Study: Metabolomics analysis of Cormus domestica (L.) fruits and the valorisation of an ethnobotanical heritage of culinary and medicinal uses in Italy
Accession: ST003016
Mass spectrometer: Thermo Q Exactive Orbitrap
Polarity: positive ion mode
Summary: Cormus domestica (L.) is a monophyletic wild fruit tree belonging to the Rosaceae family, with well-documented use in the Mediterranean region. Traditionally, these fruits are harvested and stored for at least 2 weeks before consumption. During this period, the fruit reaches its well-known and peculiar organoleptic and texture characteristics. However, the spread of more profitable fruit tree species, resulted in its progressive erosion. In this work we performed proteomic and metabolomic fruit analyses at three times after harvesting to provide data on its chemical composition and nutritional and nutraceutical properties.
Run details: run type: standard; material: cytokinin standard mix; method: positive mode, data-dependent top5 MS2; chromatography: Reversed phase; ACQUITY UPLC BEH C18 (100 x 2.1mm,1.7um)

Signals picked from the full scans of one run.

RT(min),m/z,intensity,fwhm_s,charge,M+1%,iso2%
13.09,416.373,1.3e6,10,-,-,-
13.09,180.909,1.2e6,10,-,-,-
13.09,404.792,1.2e6,5,-,-,-
13.09,307.872,1.2e6,5,-,-,-
13.09,161.986,1.2e6,11,-,-,-
13.09,262.850,1.1e6,7,-,-,-
13.09,309.869,1.1e6,6,-,-,-
13.09,99.960,1.0e6,9,-,-,-
13.09,388.816,1.0e6,4,-,-,-
13.09,167.983,1.0e6,13,-,-,-
13.09,192.986,9.6e5,8,-,-,-
13.09,254.932,9.3e5,7,-,-,-
13.09,123.975,9.0e5,12,-,-,-
13.09,314.920,8.9e5,4,-,-,-
13.09,352.880,8.5e5,4,-,-,-
13.09,85.963,7.9e5,10,-,-,-
13.09,217.074,7.7e5,8,-,-,-
13.09,316.874,7.5e5,11,-,-,-
13.09,97.951,7.4e5,10,-,-,-
13.09,312.923,7.2e5,4,-,-,-
13.09,138.951,7.2e5,10,-,-,-
13.09,384.846,7.0e5,4,-,-,-
13.09,133.991,6.8e5,6,-,-,-
13.09,102.932,6.2e5,7,-,-,-
13.09,125.980,6.1e5,10,-,-,-
13.10,169.960,1.5e6,9,-,-,-
13.10,131.995,1.5e6,12,-,-,-
13.10,112.921,1.4e6,7,-,-,-
13.10,318.871,1.3e6,9,-,-,-
13.10,318.856,1.2e6,7,-,-,-
13.10,316.859,1.1e6,7,-,-,-
13.10,147.952,1.1e6,11,-,-,-
13.10,318.880,1.1e6,4,-,-,-
13.10,194.975,1.1e6,14,-,-,-
13.10,408.788,1.0e6,4,-,-,-
13.10,266.845,1.0e6,4,-,-,-
13.10,171.959,9.4e5,10,-,-,-
13.10,462.792,9.3e5,6,-,-,-
13.10,181.000,9.3e5,13,-,-,-
13.10,348.885,8.8e5,4,-,-,-
13.10,430.826,8.7e5,5,-,-,-
13.10,334.833,8.5e5,4,-,-,-
13.10,317.912,8.4e5,10,-,-,-
13.10,402.795,8.3e5,3,-,-,-
13.10,330.838,7.7e5,6,-,-,-
13.10,154.964,7.3e5,5,-,-,-
13.10,142.943,6.8e5,6,-,-,-
13.10,151.968,6.2e5,8,-,-,-
13.10,249.184,5.8e5,7,-,-,-
13.11,174.967,1.5e6,7,-,-,-
13.11,187.975,6.4e5,7,-,-,-
13.12,154.968,1.1e6,9,-,-,-
13.12,181.049,1.1e6,8,-,-,-
13.12,206.987,1.1e6,16,-,-,-
13.12,173.961,1.0e6,32,-,-,-
13.12,113.096,1.0e6,27,-,-,-
13.12,280.162,8.7e5,8,-,-,-
13.12,320.869,8.5e5,12,-,-,-
13.12,205.086,7.8e5,15,-,-,-
13.12,382.819,7.5e5,7,-,-,-
13.12,585.355,7.2e5,13,-,-,-
13.12,173.036,6.0e5,4,-,-,-
13.12,322.866,5.7e5,7,-,-,-
13.14,199.989,1.1e6,11,-,-,-
13.14,178.984,1.0e6,9,-,-,-
13.14,829.725,9.2e5,5,-,-,-
13.14,203.993,8.1e5,8,-,-,-
13.14,123.003,7.8e5,8,-,-,-
13.14,127.123,7.1e5,105,-,-,-
13.15,317.115,1.4e6,9,-,-,-
13.15,148.974,1.2e6,13,-,-,-
13.15,121.044,1.1e6,7,-,-,-
13.15,384.817,9.2e5,7,-,-,-
13.15,306.890,7.5e5,4,-,-,-
13.15,76.047,6.2e5,7,-,-,-
13.15,380.822,6.1e5,6,-,-,-
13.16,409.271,1.3e6,13,-,-,-
13.16,160.982,1.2e6,13,-,-,-
13.16,336.930,1.0e6,13,-,-,-
13.16,175.032,8.4e5,7,-,-,-
13.16,224.034,8.4e5,8,-,-,-
13.16,115.992,7.5e5,14,-,-,-
13.16,97.968,7.2e5,10,-,-,-
13.16,201.023,6.6e5,57,-,-,-
13.16,324.904,5.9e5,7,-,-,-
13.16,128.964,5.4e5,8,-,-,-
13.17,193.008,1.2e6,10,-,-,-
13.17,113.977,1.2e6,10,-,-,-
13.17,130.979,1.1e6,14,-,-,-
13.17,254.856,9.2e5,7,-,-,-
13.17,295.882,8.6e5,8,-,-,-
13.17,190.014,8.0e5,5,-,-,-
13.17,178.029,7.5e5,8,-,-,-
13.17,200.945,6.4e5,5,-,-,-
13.17,308.972,6.2e5,5,-,-,-
13.17,284.887,5.3e5,3,-,-,-
13.18,230.889,1.1e6,6,-,-,-
13.18,142.959,1.1e6,6,-,-,-
13.18,87.960,9.1e5,14,-,-,-
13.18,182.902,8.8e5,19,-,-,-
